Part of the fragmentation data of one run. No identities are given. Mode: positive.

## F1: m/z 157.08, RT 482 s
• 115.964 | 100
• 116.972 | 2
• 133.975 | 18
• 157.084 | 43

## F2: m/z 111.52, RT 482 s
• 100.014 | 23
• 100.957 | 100
• 102.956 | 100
• 104.952 | 20

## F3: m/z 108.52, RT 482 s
• 108.045 | 6
• 108.081 | 100
• 108.230 | 4

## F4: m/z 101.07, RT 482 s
• 101.071 | 100
• 101.079 | 20
• 101.108 | 2

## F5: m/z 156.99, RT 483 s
• 115.964 | 100
• 133.975 | 18

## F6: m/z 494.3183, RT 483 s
• 147.117 | 2
• 253.042 | 36
• 309.104 | 84
• 327.116 | 2
• 336.802 | 2
• 365.167 | 100
• 383.180 | 2
• 421.230 | 5

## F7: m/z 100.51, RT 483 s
• 100.076 | 100
• 100.112 | 9
• 100.957 | 2

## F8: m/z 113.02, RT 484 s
• 102.955 | 100

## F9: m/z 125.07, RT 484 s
• 100.958 | 1
• 107.086 | 1
• 108.065 | 1
• 116.972 | 1
• 125.071 | 100

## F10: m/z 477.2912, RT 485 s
• 147.117 | 3
• 253.042 | 100
• 271.053 | 1
• 309.104 | 93
• 327.116 | 2
• 348.180 | 1
• 365.167 | 32

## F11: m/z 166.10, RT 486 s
• 115.964 | 11
• 116.972 | 2
• 124.087 | 100
• 125.071 | 9
• 125.082 | 2
• 133.975 | 1
• 138.080 | 2
• 142.967 | 6
• 148.087 | 2
• 148.112 | 7
• 149.071 | 1
• 166.097 | 47

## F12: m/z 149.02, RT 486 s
• 105.034 | 14
• 121.028 | 16
• 121.101 | 1
• 121.966 | 1
• 149.023 | 100

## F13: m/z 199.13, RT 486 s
• 100.076 | 33
• 111.117 | 23
• 115.964 | 4
• 132.991 | 4
• 158.154 | 14
• 187.897 | 3
• 199.130 | 100

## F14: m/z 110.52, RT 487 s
• 102.957 | 100
• 106.015 | 51

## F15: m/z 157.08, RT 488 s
• 115.964 | 100
• 116.972 | 2
• 133.975 | 20
• 139.111 | 1
• 157.084 | 44

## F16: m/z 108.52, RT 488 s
• 108.081 | 100

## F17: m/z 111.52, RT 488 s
• 100.957 | 100
• 102.956 | 29
• 104.952 | 28

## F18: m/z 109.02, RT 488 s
• 104.381 | 100

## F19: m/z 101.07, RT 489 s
• 101.035 | 1
• 101.071 | 100
• 101.079 | 20
• 101.108 | 3
• 101.116 | 2

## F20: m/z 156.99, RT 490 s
• 115.964 | 100
• 116.972 | 2
• 133.975 | 18

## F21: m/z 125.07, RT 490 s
• 107.060 | 2
• 107.086 | 2
• 108.064 | 1
• 118.872 | 1
• 125.071 | 100

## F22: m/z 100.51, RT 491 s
• 100.076 | 100
• 100.112 | 8

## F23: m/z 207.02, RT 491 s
• 115.964 | 100
• 116.972 | 6
• 124.087 | 2
• 131.145 | 1
• 133.974 | 21
• 138.980 | 1
• 148.086 | 2
• 165.113 | 13
• 165.991 | 9
• 166.097 | 1
• 184.001 | 12

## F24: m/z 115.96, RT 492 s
• 115.964 | 33
• 116.071 | 21
• 116.107 | 73
• 116.144 | 100

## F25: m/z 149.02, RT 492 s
• 105.034 | 16
• 121.029 | 17
• 121.102 | 1
• 131.049 | 4
• 149.023 | 100

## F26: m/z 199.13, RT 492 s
• 100.076 | 25
• 111.117 | 9
• 115.965 | 3
• 158.153 | 3
• 199.130 | 100

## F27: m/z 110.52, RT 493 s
• 102.956 | 81
• 106.015 | 100

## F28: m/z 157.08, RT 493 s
• 115.964 | 100
• 116.972 | 1
• 133.975 | 26
• 157.084 | 58

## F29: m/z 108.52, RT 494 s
• 108.057 | 5
• 108.081 | 100

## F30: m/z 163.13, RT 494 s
• 103.093 | 6
• 105.034 | 100
• 107.071 | 8
• 145.065 | 10

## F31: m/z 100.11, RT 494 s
• 100.076 | 100
• 100.112 | 14

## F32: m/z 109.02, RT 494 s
• 109.076 | 100
• 109.101 | 5

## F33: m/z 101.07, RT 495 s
• 101.035 | 2
• 101.071 | 100
• 101.079 | 24
• 101.108 | 6
• 101.115 | 2

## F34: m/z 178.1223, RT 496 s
• 108.839 | 3
• 111.399 | 3
• 119.049 | 23
• 138.638 | 3
• 173.457 | 3
• 178.122 | 100

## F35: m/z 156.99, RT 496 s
• 114.931 | 1
• 115.964 | 100
• 116.972 | 2
• 133.975 | 19
• 142.884 | 1

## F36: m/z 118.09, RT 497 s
• 100.112 | 14
• 115.964 | 1
• 118.086 | 100

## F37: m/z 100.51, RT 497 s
• 100.076 | 100
• 100.112 | 10

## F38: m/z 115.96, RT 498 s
• 115.964 | 18
• 116.070 | 6
• 116.107 | 48
• 116.144 | 100

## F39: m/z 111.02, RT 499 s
• 102.956 | 65
• 106.015 | 100

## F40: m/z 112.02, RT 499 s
• 100.957 | 100
• 104.952 | 57
• 109.980 | 22

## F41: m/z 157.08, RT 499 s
• 112.135 | 1
• 115.964 | 100
• 133.975 | 21
• 139.112 | 2
• 157.084 | 69

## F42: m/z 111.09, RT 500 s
• 102.957 | 1
• 106.016 | 2
• 111.092 | 100

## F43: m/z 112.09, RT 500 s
• 100.957 | 2
• 104.952 | 1
• 112.087 | 100

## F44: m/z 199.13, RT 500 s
• 100.076 | 32
• 111.117 | 16
• 115.965 | 3
• 133.959 | 3
• 153.113 | 3
• 158.154 | 12
• 199.130 | 100

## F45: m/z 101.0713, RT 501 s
• 101.035 | 19
• 101.071 | 100
• 101.079 | 13
• 101.108 | 17
• 101.115 | 3

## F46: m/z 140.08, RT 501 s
• 116.972 | 100
• 122.071 | 16
• 123.055 | 2
• 123.092 | 2
• 126.968 | 2
• 140.082 | 21

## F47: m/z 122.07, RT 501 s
• 105.045 | 2
• 107.048 | 1
• 110.009 | 1
• 122.071 | 100

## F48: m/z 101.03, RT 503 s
• 100.957 | 1
• 101.035 | 30
• 101.071 | 100
• 101.079 | 15
• 101.108 | 14

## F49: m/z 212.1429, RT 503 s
• 120.081 | 36
• 171.099 | 6
• 181.101 | 38
• 197.132 | 19
• 212.143 | 100

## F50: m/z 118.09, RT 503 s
• 100.112 | 23
• 118.086 | 100

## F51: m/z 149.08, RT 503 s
• 105.034 | 41
• 107.060 | 9
• 108.056 | 14
• 108.068 | 8
• 121.028 | 34
• 121.966 | 2
• 122.071 | 38
• 132.056 | 3
• 140.082 | 10
• 149.082 | 100

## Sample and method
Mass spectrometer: qExactive
Run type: blank
Method: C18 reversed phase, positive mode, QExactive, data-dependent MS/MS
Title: Fermentation Festival Samples GNPS
MassIVE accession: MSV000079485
